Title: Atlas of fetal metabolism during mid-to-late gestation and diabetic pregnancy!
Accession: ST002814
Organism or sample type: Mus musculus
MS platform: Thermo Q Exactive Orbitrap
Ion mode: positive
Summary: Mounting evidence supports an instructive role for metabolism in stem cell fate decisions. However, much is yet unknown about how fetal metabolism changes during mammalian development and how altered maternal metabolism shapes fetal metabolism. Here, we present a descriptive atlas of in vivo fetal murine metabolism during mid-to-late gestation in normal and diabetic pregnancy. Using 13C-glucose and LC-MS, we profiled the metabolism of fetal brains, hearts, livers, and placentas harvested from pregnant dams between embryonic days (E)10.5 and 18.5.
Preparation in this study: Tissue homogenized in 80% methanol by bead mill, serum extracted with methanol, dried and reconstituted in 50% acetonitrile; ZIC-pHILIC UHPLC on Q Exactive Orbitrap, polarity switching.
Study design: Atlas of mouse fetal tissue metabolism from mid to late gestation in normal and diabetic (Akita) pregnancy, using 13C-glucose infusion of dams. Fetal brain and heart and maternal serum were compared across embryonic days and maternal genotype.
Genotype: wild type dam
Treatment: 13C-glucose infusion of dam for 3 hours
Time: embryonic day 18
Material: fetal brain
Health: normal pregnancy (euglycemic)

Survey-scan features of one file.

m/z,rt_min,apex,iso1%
380.1695,12.38,1.0e4,-
225.0893,12.38,8.7e3,-
154.0858,12.38,8.2e3,-
462.1444,12.38,7.5e3,-
490.1638,12.43,1.8e5,21
84.0812,12.43,1.2e5,-
212.0620,12.43,1.1e5,-
212.0115,12.43,8.1e4,-
129.1019,12.43,7.8e4,-
512.1456,12.43,5.2e4,-
710.0747,12.43,3.8e4,-
260.1708,12.43,3.4e4,-
204.1337,12.43,3.1e4,-
636.2547,12.43,3.0e4,-
621.0657,12.43,1.4e4,-
139.1113,12.43,1.1e4,-
191.1020,12.48,1.8e5,7
147.1331,12.48,1.8e5,8
240.1414,12.48,5.9e4,-
212.1750,12.48,5.3e4,-
276.1947,12.48,5.1e4,-
321.9209,12.48,4.4e4,-
385.2429,12.48,3.7e4,-
709.7890,12.48,3.5e4,-
322.2260,12.48,3.4e4,-
380.1900,12.48,3.2e4,-
506.1274,12.48,3.0e4,-
112.0756,12.48,1.9e4,-
290.2677,12.48,1.7e4,-
208.1903,12.48,1.4e4,-
129.0656,12.48,1.4e4,-
74.0235,12.48,1.2e4,-
115.0753,12.48,1.2e4,-
211.1687,12.48,1.2e4,-
274.2727,12.48,9.7e3,-
276.0702,12.54,1.7e5,13
212.0544,12.54,8.3e4,-
258.0598,12.54,7.6e4,-
679.2678,12.54,7.1e4,36
326.0887,12.54,5.9e4,-
147.0958,12.54,5.0e4,-
811.2226,12.54,4.9e4,40
981.2402,12.54,4.6e4,-
643.1436,12.54,4.4e4,-
147.1219,12.54,3.9e4,-
327.0923,12.54,3.1e4,-
80.5181,12.54,2.8e4,-
240.0493,12.54,2.6e4,-
146.9704,12.54,2.0e4,-
813.2084,12.54,1.9e4,-
342.2010,12.54,1.8e4,-
546.1572,12.54,1.7e4,-
147.0804,12.54,1.7e4,-
535.1858,12.54,1.5e4,-
216.6310,12.54,1.3e4,-
909.2031,12.54,1.3e4,-
166.0491,12.54,1.2e4,-
394.1876,12.54,1.2e4,-
187.0959,12.54,1.1e4,-
225.1224,12.54,1.1e4,-
667.1045,12.54,1.0e4,-
197.1529,12.54,1.0e4,-
200.1276,12.54,9.8e3,-
288.2520,12.54,9.6e3,-
492.1808,12.59,1.5e5,22
194.0441,12.59,1.2e5,-
212.0587,12.59,9.8e4,-
286.0546,12.59,9.6e4,16
353.1177,12.59,9.1e4,-
986.1929,12.59,8.1e4,49
681.0985,12.59,6.5e4,-
533.1626,12.59,6.4e4,23
73.9024,12.59,5.6e4,-
147.1003,12.59,5.0e4,-
571.1189,12.59,4.7e4,-
322.1342,12.59,4.2e4,-
490.1488,12.59,3.2e4,43
367.1332,12.59,2.8e4,-
322.0378,12.59,2.7e4,-
621.1911,12.59,2.7e4,-
876.2107,12.59,2.5e4,-
322.1452,12.59,2.5e4,-
257.1791,12.59,2.2e4,-
348.0704,12.59,1.9e4,-
186.1232,12.59,1.6e4,-
439.2091,12.59,1.5e4,-
114.0549,12.59,1.4e4,-
262.0494,12.59,1.1e4,-
149.0828,12.59,1.0e4,-
173.1280,12.59,9.7e3,-
160.0751,12.65,8.5e4,-
385.0713,12.65,7.5e4,23
212.1144,12.65,6.8e4,-
147.1237,12.65,6.6e4,-
174.1232,12.65,6.4e4,-
687.1086,12.65,6.4e4,26
251.1592,12.65,6.4e4,27
212.0732,12.65,5.3e4,-
401.0486,12.65,3.8e4,-
247.1774,12.65,3.1e4,-
492.1385,12.65,2.5e4,-
212.1196,12.65,2.0e4,-
833.2087,12.65,2.0e4,-
468.2421,12.65,2.0e4,-
827.1957,12.65,1.6e4,-
200.1639,12.65,1.2e4,-
136.0753,12.65,1.1e4,-
198.1229,12.65,1.0e4,-
187.1072,12.65,9.6e3,-
89.0712,12.65,8.7e3,-
213.1228,12.65,8.3e3,-
177.1017,12.71,8.7e4,-
147.0659,12.71,8.3e4,-
212.1080,12.71,4.2e4,-
382.1991,12.71,3.5e4,-
229.1536,12.71,3.4e4,-
407.0533,12.71,3.0e4,-
423.0301,12.71,1.4e4,-
270.1799,12.71,1.1e4,-
570.9965,12.71,9.8e3,-
164.0912,12.71,9.2e3,-
366.0391,12.76,1.1e5,14
212.0775,12.76,3.0e4,-
388.0210,12.76,2.4e4,-
141.1130,12.76,2.2e4,-
382.0132,12.76,1.6e4,-
442.0210,12.76,1.4e4,-
512.1294,12.76,1.3e4,-
243.0734,12.76,1.3e4,-
185.0681,12.76,1.2e4,-
267.0708,12.76,1.0e4,-
241.0848,12.76,9.8e3,-
191.0761,12.82,9.2e4,-
209.0742,12.82,3.4e4,-
289.0522,12.82,1.3e4,-
212.1311,12.87,6.1e4,-
231.0686,12.87,1.9e4,-
249.0662,12.87,1.7e4,-
266.0776,12.87,1.3e4,-
429.0348,12.87,1.3e4,-
188.0913,12.87,8.6e3,-
305.2502,12.87,6.7e3,-
175.1453,12.92,1.3e5,-
175.1337,12.92,2.8e4,-
175.3032,12.92,1.7e4,-
178.9856,12.92,1.2e4,-
191.1272,12.92,9.8e3,-
145.0967,12.92,8.7e3,-
445.1630,12.92,8.6e3,-
242.1569,12.92,8.4e3,-
183.1374,12.92,8.0e3,-
160.1075,12.92,7.9e3,-
370.2320,12.92,7.3e3,-
146.1647,12.99,1.2e5,9
212.0144,12.99,5.3e4,-
70.0650,12.99,4.1e4,-
179.1315,12.99,2.7e4,-
130.0972,12.99,2.3e4,-
179.0899,12.99,1.7e4,-
259.0743,12.99,1.7e4,-
408.1869,12.99,1.4e4,-
235.0972,12.99,1.2e4,-
368.1945,12.99,9.8e3,-
172.1691,12.99,9.2e3,-
169.0854,12.99,8.7e3,-
164.1358,12.99,8.7e3,-
206.1018,12.99,8.3e3,-
174.1487,12.99,8.3e3,-
118.0723,12.99,5.6e3,-
175.1118,13.04,1.6e5,-
175.0933,13.04,1.5e5,10
158.0919,13.04,1.4e5,9
178.1284,13.04,1.1e5,-
219.0820,13.04,1.1e5,10
175.1798,13.04,7.0e4,12
238.1139,13.04,6.2e4,-
175.1286,13.04,5.3e4,-
219.1078,13.04,4.9e4,-
349.2291,13.04,4.7e4,-
175.1309,13.04,4.5e4,-
175.1495,13.04,4.4e4,-
175.1026,13.04,3.8e4,-
237.0802,13.04,3.7e4,-
175.1388,13.04,3.4e4,-
295.0764,13.04,3.2e4,-
175.1361,13.04,3.0e4,-
254.0914,13.04,2.8e4,-
213.0741,13.04,2.6e4,-
371.2110,13.04,2.4e4,-
317.0583,13.04,2.3e4,-
253.0953,13.04,1.4e4,-
235.0557,13.04,1.3e4,-
287.2205,13.04,9.6e3,-
621.6924,13.04,9.6e3,-
391.0508,13.04,8.6e3,-
143.0698,13.04,8.4e3,-
415.2095,13.04,8.1e3,-
274.2727,13.04,7.8e3,-
108.0808,13.04,6.7e3,-
187.1319,13.04,6.2e3,-
190.9568,13.04,5.8e3,-
175.0553,13.10,1.2e5,14
175.1421,13.10,9.0e4,-
175.0861,13.10,4.6e4,-
175.1524,13.10,3.0e4,-
277.0720,13.10,1.4e4,-
317.0459,13.10,1.1e4,-
157.1080,13.10,9.8e3,-
166.0971,13.10,9.4e3,-
198.0966,13.10,8.8e3,-
181.1216,13.10,8.7e3,-
81.0451,13.10,7.4e3,-
128.0816,13.10,6.7e3,-
198.0065,13.10,6.6e3,-
187.1436,13.10,5.6e3,-
255.0966,13.16,7.4e4,14
175.1055,13.16,2.9e4,-
125.0377,13.16,1.9e4,-
164.0079,13.16,1.2e4,-
330.0716,13.16,1.2e4,-
180.9035,13.16,7.6e3,-
186.1846,13.16,6.9e3,-
182.1170,13.16,5.9e3,-
314.1780,13.16,5.7e3,-
123.0401,13.21,1.2e5,-
332.0524,13.21,9.8e3,-
312.9990,13.21,8.7e3,-
284.2936,13.21,8.4e3,-
240.1699,13.21,8.2e3,-
144.1379,13.21,8.2e3,-
118.0501,13.21,7.5e3,-
92.0708,13.21,6.1e3,-
201.9722,13.26,1.8e4,-
178.1220,13.26,7.8e3,-
828.2529,13.26,6.8e3,-
354.0343,13.32,1.3e4,-
158.9215,13.32,9.9e3,-
354.0221,13.32,7.0e3,-
140.0208,13.32,6.4e3,-
150.0262,13.32,6.2e3,-
240.9242,13.32,6.1e3,-
244.0326,13.39,8.0e3,-
205.0036,13.39,6.8e3,-
166.0639,13.44,3.0e4,-
165.0669,13.44,2.5e4,-
252.1623,13.44,2.0e4,-
242.9985,13.44,1.7e4,-
124.0409,13.44,1.7e4,-
220.9244,13.44,1.5e4,-
239.9315,13.44,1.0e4,-
134.0807,13.44,6.5e3,-
451.1176,13.50,7.1e4,27
212.0587,13.50,5.0e4,-
203.0060,13.50,3.7e4,-
473.0999,13.50,3.0e4,-
275.0899,13.50,2.8e4,-
218.9835,13.50,1.8e4,-
222.9201,13.50,1.5e4,-
193.0011,13.50,1.1e4,-
189.1410,13.50,8.6e3,-
186.9113,13.50,7.7e3,-
260.0095,13.50,7.4e3,-
123.1166,13.50,6.0e3,-
421.3203,13.50,5.8e3,-
200.2004,13.50,5.7e3,-
234.9171,13.50,5.6e3,-
142.9477,13.56,7.3e4,-
122.0061,13.56,5.1e4,-
163.0323,13.56,2.5e4,-
144.1127,13.56,2.0e4,-
211.1161,13.56,2.0e4,-
400.2218,13.56,1.6e4,-
165.0700,13.56,1.2e4,-
262.9060,13.56,6.4e3,-
106.9716,13.56,5.4e3,-
190.1312,13.61,3.1e4,-
223.9535,13.61,2.2e4,-
189.1251,13.61,1.8e4,-
189.1270,13.61,1.7e4,-
217.9492,13.61,1.7e4,-
180.0860,13.73,7.0e3,-
286.2000,13.73,5.2e3,-
161.0916,13.73,4.4e3,-
154.0857,13.79,6.1e3,-
112.0757,13.79,5.9e3,-
335.1563,13.79,5.1e3,-
205.1178,13.79,4.8e3,-
220.1767,13.79,4.0e3,-
108.0808,13.85,6.0e3,-
316.1605,13.85,5.5e3,-
262.8871,13.90,8.7e4,-
274.9582,13.90,8.5e4,-
279.9137,13.90,4.6e4,-
284.8690,13.90,4.3e4,-
325.8951,13.90,1.3e4,-
469.0187,13.90,1.2e4,-
344.9274,13.90,1.1e4,-
320.9271,13.90,9.4e3,-
360.9046,13.90,7.8e3,-
270.1800,13.90,6.9e3,-
325.8830,13.90,6.6e3,-
214.1794,13.90,5.4e3,-
186.1848,13.90,5.4e3,-
303.9010,13.90,4.9e3,-
306.8508,13.96,1.5e4,-
366.9093,13.96,1.0e4,-
473.9743,13.96,7.7e3,-
300.8426,13.96,7.2e3,-
279.0921,13.96,5.6e3,-
118.0818,13.96,5.3e3,-
94.0654,13.96,4.9e3,-
150.0262,13.96,4.6e3,-
212.0111,14.02,3.1e4,-
212.0745,14.02,2.1e4,-
137.9799,14.02,5.5e3,-
213.1841,14.02,5.3e3,-
212.1159,14.07,1.9e4,-
212.1225,14.07,1.5e4,-
277.0938,14.07,8.5e3,-
394.1872,14.07,4.2e3,-
154.9898,14.25,1.2e4,-
143.0480,14.25,8.7e3,-
149.0827,14.25,7.8e3,-
226.1069,14.25,6.8e3,-
342.2007,14.25,6.7e3,-
118.0723,14.25,5.2e3,-
183.9742,14.25,4.6e3,-
337.8976,14.31,1.6e5,-
354.9241,14.31,1.2e5,-
342.8531,14.31,4.3e4,-
359.8794,14.31,4.2e4,-
364.8348,14.31,3.7e4,-
400.8939,14.31,1.9e4,-
386.8164,14.31,1.1e4,-
468.8569,14.31,6.5e3,-
416.8708,14.31,6.1e3,-
415.2092,14.31,4.8e3,-
256.9825,14.31,4.4e3,-
405.8489,14.37,1.1e4,-
143.0699,14.37,4.5e3,-
138.0546,14.37,4.3e3,-
203.0521,14.43,8.1e3,-
227.1380,14.43,4.6e3,-
207.0587,14.49,4.2e3,-
274.2726,14.55,4.9e3,-
213.1227,14.55,4.9e3,-
103.1231,14.55,4.3e3,-
212.1771,14.61,4.3e4,-
212.1387,14.61,1.2e4,-
252.0478,14.61,5.5e3,-
174.1484,14.61,4.7e3,-
104.0589,14.61,4.0e3,-
171.9924,14.67,7.1e3,-
335.1563,14.67,6.1e3,-
168.0433,14.67,5.1e3,-
193.0942,14.73,4.5e4,-
276.0532,14.73,4.6e3,-
108.0808,14.78,6.0e3,-
354.2833,14.78,4.6e3,-
423.1811,14.78,4.4e3,-
454.8679,14.84,4.9e3,-
434.8902,14.90,2.2e4,-
417.8637,14.90,1.2e4,-
497.8857,14.90,1.1e4,-
251.0535,14.90,5.3e3,-
342.1685,14.90,5.2e3,-
212.0545,14.96,1.3e4,-
621.1920,14.96,7.9e3,-
152.0701,14.96,5.4e3,-
159.1012,14.96,4.6e3,-
288.2521,15.02,4.6e3,-
78.9561,15.07,4.7e3,-
255.2309,15.07,4.6e3,-
377.9243,15.07,4.4e3,-
186.1848,15.07,4.3e3,-
340.0398,15.14,5.0e3,-
286.2000,15.14,4.0e3,-
239.9632,15.19,1.0e4,-
244.2259,15.19,6.1e3,-
232.1171,15.19,6.0e3,-
331.0008,15.19,5.3e3,-
216.1951,15.19,4.9e3,-
124.0434,15.19,4.9e3,-
165.0299,15.19,4.0e3,-
209.0683,15.25,2.4e4,-
274.0558,15.31,2.7e4,-
124.0036,15.31,7.1e3,-
198.0162,15.31,5.6e3,-
153.0502,15.31,5.1e3,-
353.2054,15.31,5.1e3,-
138.0658,15.31,4.6e3,-
216.1588,15.36,5.9e3,-
112.0756,15.36,5.7e3,-
193.1428,15.36,5.2e3,-
267.9754,15.36,5.1e3,-
187.1071,15.36,4.9e3,-
230.1741,15.36,4.5e3,-
212.0696,15.42,1.3e4,-
264.1581,15.42,8.1e3,-
260.0095,15.42,4.5e3,-
